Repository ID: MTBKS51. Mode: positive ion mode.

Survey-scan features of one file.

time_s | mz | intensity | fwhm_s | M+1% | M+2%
999 | 542.432 | 1.3e2 | 7 | - | -
999 | 495.438 | 1.3e2 | 4 | - | -
999 | 466.399 | 1.3e2 | 5 | - | -
999 | 478.407 | 1.1e2 | 17 | - | -
999 | 553.441 | 1.1e2 | 6 | - | -
999 | 728.597 | 8.5e1 | 4 | - | -
999 | 713.592 | 7.6e1 | 8 | - | -
999 | 497.377 | 6.8e1 | 5 | - | -
999 | 790.582 | 6.2e1 | 9 | - | -
999 | 498.483 | 5.6e1 | 13 | - | -
999 | 765.601 | 4.5e1 | 3 | - | -
999 | 718.256 | 4.3e1 | 3 | - | -
1000 | 505.430 | 1.6e2 | 17 | - | -
1000 | 465.398 | 1.6e2 | 14 | - | -
1000 | 494.438 | 1.5e2 | 17 | - | -
1000 | 562.507 | 1.5e2 | 7 | - | -
1000 | 634.583 | 1.3e2 | 5 | - | -
1000 | 629.517 | 1.1e2 | 10 | - | -
1000 | 511.376 | 7.2e1 | 8 | - | -
1000 | 365.283 | 4.8e1 | 4 | - | -
1000 | 544.460 | 9.6e1 | 7 | - | -
1000 | 526.519 | 6.7e1 | 13 | - | -
1000 | 354.279 | 5.5e1 | 10 | - | -
1000 | 674.521 | 5.4e1 | 3 | - | -
1000 | 677.472 | 5.3e1 | 6 | - | -
1000 | 725.608 | 5.2e1 | 3 | - | -
1001 | 379.297 | 1.5e2 | 66 | - | -
1001 | 635.562 | 1.3e2 | 5 | - | -
1001 | 560.477 | 1.3e2 | 3 | - | -
1001 | 633.548 | 1.2e2 | 5 | - | -
1001 | 623.547 | 1.2e2 | 4 | - | -
1001 | 670.560 | 1.2e2 | 8 | - | -
1001 | 558.470 | 9.8e1 | 5 | - | -
1001 | 355.293 | 6.4e1 | 4 | - | -
1001 | 389.279 | 5.8e1 | 16 | - | -
1001 | 732.534 | 5.2e1 | 4 | - | -
1001 | 431.324 | 5.0e1 | 7 | - | -
1001 | 458.347 | 4.7e1 | 6 | - | -
1001 | 495.443 | 1.6e2 | 40 | - | -
1001 | 523.476 | 1.5e2 | 7 | - | -
1001 | 566.537 | 1.5e2 | 4 | - | -
1001 | 459.343 | 1.4e2 | 6 | - | -
1001 | 576.522 | 1.2e2 | 4 | - | -
1001 | 497.464 | 8.5e1 | 11 | - | -
1001 | 516.423 | 8.2e1 | 6 | - | -
1001 | 533.362 | 6.9e1 | 8 | - | -
1001 | 727.597 | 6.1e1 | 3 | - | -
1001 | 417.300 | 5.8e1 | 12 | - | -
1001 | 442.347 | 5.5e1 | 7 | - | -
1001 | 470.438 | 4.8e1 | 3 | - | -
1001 | 365.279 | 4.3e1 | 4 | - | -
1001 | 704.522 | 4.2e1 | 4 | - | -
1001 | 353.281 | 4.2e1 | 4 | - | -
1002 | 559.465 | 1.5e2 | 8 | - | -
1002 | 467.416 | 1.5e2 | 13 | - | -
1002 | 533.462 | 1.4e2 | 10 | - | -
1002 | 496.448 | 1.3e2 | 13 | - | -
1002 | 422.345 | 1.1e2 | 11 | - | -
1002 | 415.293 | 1.1e2 | 13 | - | -
1002 | 419.339 | 8.2e1 | 6 | - | -
1002 | 758.587 | 5.6e1 | 4 | - | -
1002 | 563.482 | 1.5e2 | 9 | - | -
1002 | 167.031 | 1.5e2 | 4 | - | -
1002 | 429.237 | 1.3e2 | 4 | - | -
1002 | 450.393 | 1.2e2 | 11 | - | -
1002 | 439.381 | 1.1e2 | 5 | - | -
1002 | 532.448 | 1.1e2 | 4 | - | -
1002 | 464.402 | 9.7e1 | 6 | - | -
1002 | 476.391 | 9.5e1 | 6 | - | -
1002 | 575.424 | 9.4e1 | 6 | - | -
1002 | 409.350 | 5.6e1 | 7 | - | -
1002 | 837.603 | 5.1e1 | 5 | - | -
1002 | 688.661 | 4.6e1 | 4 | - | -
1003 | 436.370 | 1.3e2 | 10 | - | -
1003 | 506.440 | 1.2e2 | 21 | - | -
1003 | 483.441 | 1.0e2 | 4 | - | -
1003 | 261.143 | 9.5e1 | 4 | - | -
1003 | 488.382 | 7.5e1 | 5 | - | -
1003 | 707.500 | 7.4e1 | 6 | - | -
1003 | 577.502 | 1.6e2 | 5 | - | -
1003 | 507.449 | 1.6e2 | 4 | - | -
1003 | 423.345 | 1.4e2 | 16 | - | -
1003 | 783.570 | 1.0e2 | 4 | - | -
1003 | 443.328 | 9.8e1 | 17 | - | -
1003 | 714.577 | 9.8e1 | 4 | - | -
1003 | 471.353 | 7.7e1 | 5 | - | -
1003 | 710.593 | 6.5e1 | 3 | - | -
1003 | 472.364 | 5.6e1 | 12 | - | -
1003 | 217.099 | 4.7e1 | 3 | - | -
1003 | 336.284 | 4.4e1 | 4 | - | -
1003 | 412.370 | 4.3e1 | 5 | - | -
1004 | 576.507 | 1.5e2 | 6 | - | -
1004 | 555.449 | 1.4e2 | 12 | - | -
1004 | 534.467 | 1.3e2 | 4 | - | -
1004 | 637.543 | 1.2e2 | 9 | - | -
1004 | 659.535 | 1.2e2 | 7 | - | -
1004 | 698.580 | 1.1e2 | 9 | - | -
1004 | 372.317 | 8.3e1 | 6 | - | -
1004 | 446.336 | 8.0e1 | 14 | - | -
1004 | 474.382 | 6.8e1 | 10 | - | -
1004 | 733.544 | 4.9e1 | 9 | - | -
1004 | 416.305 | 3.9e1 | 10 | - | -
1004 | 578.526 | 1.6e2 | 3 | - | -
1004 | 587.488 | 1.6e2 | 7 | - | -
1004 | 699.582 | 9.1e1 | 5 | - | -
1004 | 408.351 | 8.0e1 | 26 | - | -
1004 | 746.567 | 7.6e1 | 3 | - | -
1004 | 427.385 | 5.8e1 | 8 | - | -
1004 | 718.706 | 3.9e1 | 6 | - | -
1005 | 510.468 | 1.4e2 | 13 | - | -
1005 | 584.489 | 1.3e2 | 13 | - | -
1005 | 560.488 | 1.1e2 | 3 | - | -
1005 | 699.574 | 9.9e1 | 13 | - | -
1005 | 636.622 | 9.6e1 | 6 | - | -
1005 | 448.365 | 8.4e1 | 24 | - | -
1005 | 664.646 | 8.3e1 | 7 | - | -
1005 | 613.507 | 1.5e2 | 4 | - | -
1005 | 631.524 | 1.3e2 | 4 | - | -
1005 | 585.480 | 1.3e2 | 14 | - | -
1005 | 602.536 | 1.2e2 | 4 | - | -
1005 | 728.587 | 8.6e1 | 8 | - | -
1005 | 486.385 | 7.6e1 | 20 | - | -
1005 | 553.529 | 7.1e1 | 4 | - | -
1005 | 419.330 | 6.3e1 | 8 | - | -
1006 | 618.565 | 1.4e2 | 6 | - | -
1006 | 357.255 | 1.4e2 | 15 | - | -
1006 | 583.479 | 1.3e2 | 6 | - | -
1006 | 436.366 | 9.8e1 | 26 | - | -
1006 | 490.407 | 9.8e1 | 4 | - | -
1006 | 616.557 | 9.7e1 | 11 | - | -
1006 | 673.560 | 9.1e1 | 7 | - | -
1006 | 496.440 | 1.3e2 | 6 | - | -
1006 | 217.103 | 6.6e1 | 5 | - | -
1007 | 579.505 | 1.5e2 | 4 | - | -
1007 | 633.539 | 1.4e2 | 7 | - | -
1007 | 512.403 | 1.4e2 | 9 | - | -
1007 | 554.550 | 9.8e1 | 7 | - | -
1007 | 544.446 | 9.4e1 | 9 | - | -
1007 | 695.578 | 6.9e1 | 5 | - | -
1007 | 638.640 | 6.1e1 | 7 | - | -
1007 | 492.429 | 1.0e2 | 4 | - | -
1007 | 273.162 | 9.5e1 | 21 | - | -
1007 | 682.587 | 9.0e1 | 6 | - | -
1007 | 403.290 | 6.9e1 | 16 | - | -
1007 | 402.287 | 5.6e1 | 10 | - | -
1008 | 564.515 | 1.6e2 | 9 | - | -
1008 | 576.519 | 1.6e2 | 4 | - | -
1008 | 510.475 | 1.1e2 | 6 | - | -
1008 | 516.420 | 9.4e1 | 24 | - | -
1008 | 630.487 | 8.7e1 | 5 | - | -
1008 | 354.275 | 6.5e1 | 9 | - | -
1008 | 680.687 | 5.1e1 | 3 | - | -
1008 | 603.510 | 1.5e2 | 8 | - | -
1008 | 541.436 | 1.2e2 | 19 | - | -
1008 | 701.587 | 1.1e2 | 4 | - | -
1008 | 746.555 | 8.2e1 | 4 | - | -
1008 | 690.652 | 6.5e1 | 3 | - | -
1008 | 741.614 | 6.2e1 | 4 | - | -
1008 | 924.258 | 6.1e1 | 9 | 88 | 70
1008 | 772.593 | 5.0e1 | 9 | - | -
1008 | 757.599 | 4.6e1 | 4 | - | -
1009 | 467.410 | 1.5e2 | 5 | - | -
1009 | 452.390 | 1.1e2 | 25 | - | -
1009 | 703.547 | 1.1e2 | 13 | - | -
1009 | 725.604 | 8.0e1 | 6 | - | -
1009 | 500.388 | 6.4e1 | 6 | - | -
1009 | 740.636 | 6.4e1 | 8 | - | -
1009 | 533.352 | 6.1e1 | 4 | - | -
1009 | 599.495 | 1.4e2 | 7 | - | -
1009 | 619.532 | 1.4e2 | 4 | - | -
1009 | 686.578 | 1.1e2 | 4 | - | -
1009 | 568.569 | 9.6e1 | 9 | - | -
1009 | 476.389 | 7.0e1 | 3 | - | -
1009 | 474.374 | 6.8e1 | 13 | - | -
1009 | 615.163 | 6.5e1 | 6 | - | -
1010 | 591.505 | 1.6e2 | 3 | - | -
1010 | 556.443 | 1.5e2 | 3 | - | -
1010 | 530.433 | 1.2e2 | 3 | - | -
1010 | 599.510 | 1.1e2 | 6 | - | -
1010 | 492.422 | 1.1e2 | 6 | - | -
1010 | 652.549 | 8.5e1 | 7 | - | -
1010 | 624.627 | 8.0e1 | 6 | - | -
1010 | 749.535 | 5.0e1 | 3 | - | -
1010 | 495.438 | 1.4e2 | 7 | - | -
1010 | 648.594 | 1.3e2 | 4 | - | -
1010 | 532.458 | 1.2e2 | 12 | - | -
1010 | 415.291 | 1.0e2 | 8 | - | -
1010 | 671.554 | 9.6e1 | 8 | - | -
1010 | 380.314 | 9.0e1 | 17 | - | -
1010 | 460.360 | 6.4e1 | 10 | - | -
1010 | 409.343 | 5.9e1 | 9 | - | -
1010 | 336.288 | 5.5e1 | 6 | - | -
1011 | 542.429 | 1.6e2 | 13 | - | -
1011 | 562.496 | 1.5e2 | 10 | - | -
1011 | 555.458 | 1.2e2 | 7 | - | -
1011 | 483.439 | 1.0e2 | 4 | - | -
1011 | 697.577 | 7.9e1 | 5 | - | -
1011 | 405.307 | 7.1e1 | 12 | - | -
1011 | 368.297 | 5.3e1 | 6 | - | -
1011 | 499.397 | 1.2e2 | 6 | - | -
